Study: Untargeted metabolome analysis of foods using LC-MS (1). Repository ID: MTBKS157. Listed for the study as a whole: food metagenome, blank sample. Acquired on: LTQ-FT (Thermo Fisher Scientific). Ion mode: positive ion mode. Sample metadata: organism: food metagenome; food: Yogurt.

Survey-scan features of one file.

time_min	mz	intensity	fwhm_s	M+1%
42.17	1001.858	8.3e4	12	177
42.17	1058.769	7.9e4	13	-
42.20	827.448	1.7e5	20	-
42.20	965.021	1.4e5	15	94
42.20	827.305	1.3e5	15	-
42.20	827.591	1.3e5	19	-
42.20	673.119	1.2e5	10	41
42.20	978.752	9.5e4	12	-
42.20	672.868	6.7e4	10	30
42.23	827.735	1.3e5	20	-
42.23	673.369	1.0e5	10	-
42.23	356.184	9.0e4	15	-
42.23	855.192	6.2e4	12	89
42.23	921.495	6.1e4	12	-
42.26	627.340	7.9e4	12	70
42.28	882.307	8.9e4	14	-
42.28	921.697	6.3e4	12	-
42.31	956.175	1.8e5	43	75
42.31	963.407	1.0e5	12	106
42.31	703.577	9.0e4	11	-
42.31	820.008	8.0e4	23	-
42.31	963.368	6.3e4	12	100
42.34	703.177	1.7e5	11	-
42.34	703.377	1.3e5	13	-
42.34	956.844	9.6e4	42	-
42.34	819.722	8.8e4	22	-
42.34	1147.211	7.5e4	22	28
42.37	956.342	2.4e5	25	10
42.37	761.061	1.2e5	28	130
42.40	1147.411	8.3e4	23	-
42.40	715.846	7.4e4	11	79
42.40	1002.048	7.0e4	13	111
42.40	1154.780	7.0e4	11	-
42.43	956.508	1.9e5	27	-
42.43	801.898	1.5e5	9	60
42.43	819.865	8.8e4	27	-
42.50	1039.115	7.3e4	13	-
42.50	830.421	6.6e4	14	141
42.50	1039.315	6.4e4	11	-
42.53	678.365	1.1e5	21	22
42.53	1180.586	1.1e5	16	-
42.53	830.589	9.4e4	11	88
42.53	996.705	8.8e4	13	-
42.53	996.503	8.5e4	13	25
42.53	996.906	7.4e4	11	-
42.53	679.115	6.8e4	9	-
42.56	730.895	1.8e5	12	73
42.56	1475.737	7.2e4	19	100
42.59	1180.987	1.8e5	16	9
42.59	1180.787	1.6e5	16	20
42.59	678.866	1.6e5	19	-
42.59	1181.188	1.4e5	16	-
42.59	1181.389	1.1e5	14	-
42.59	463.272	9.3e4	14	40
42.59	958.167	7.4e4	12	140
42.62	678.615	1.8e5	19	52
42.62	407.738	1.3e5	12	31
42.62	1027.047	1.1e5	25	146
42.65	584.547	6.6e4	10	-
42.65	880.470	6.4e4	14	-
42.65	1181.589	6.2e4	16	-
42.67	1017.573	2.7e5	12	220
42.67	880.612	8.9e4	23	78
42.67	1026.882	7.3e4	43	215
42.67	628.744	6.1e4	10	-
42.70	431.240	2.8e5	12	41
42.70	762.831	9.4e4	14	-
42.70	785.679	9.2e4	10	80
42.70	785.929	8.9e4	10	-
42.70	927.827	7.4e4	12	70
42.70	880.756	7.3e4	23	-
42.70	762.230	7.2e4	14	52
42.73	762.430	1.5e5	12	-
42.73	1027.716	9.4e4	34	-
42.73	1240.622	7.3e4	16	-
42.76	762.630	1.1e5	17	-
42.76	956.009	1.0e5	16	-
42.76	881.780	7.1e4	24	-
42.76	880.900	6.6e4	11	-
42.76	794.416	6.0e4	9	-
42.79	735.644	7.2e4	14	-
42.79	735.895	6.4e4	18	-
42.82	860.235	1.8e5	9	59
42.82	945.874	1.5e5	11	175
42.82	1008.195	8.8e4	14	-
42.82	864.025	6.6e4	16	-
42.85	860.486	1.3e5	11	-
42.85	859.985	7.4e4	13	77
42.88	839.955	1.3e5	11	97
42.88	1007.526	8.9e4	18	139
42.88	881.446	7.9e4	28	-
42.91	791.953	7.1e4	11	93
42.91	967.851	6.5e4	19	165
42.94	968.018	9.8e4	16	117
42.94	957.009	8.7e4	12	-
42.94	818.152	7.2e4	7	-
42.94	1079.724	6.3e4	33	-
42.94	906.454	6.2e4	9	-
42.97	792.203	6.9e4	11	54
43.00	876.794	1.2e5	10	138
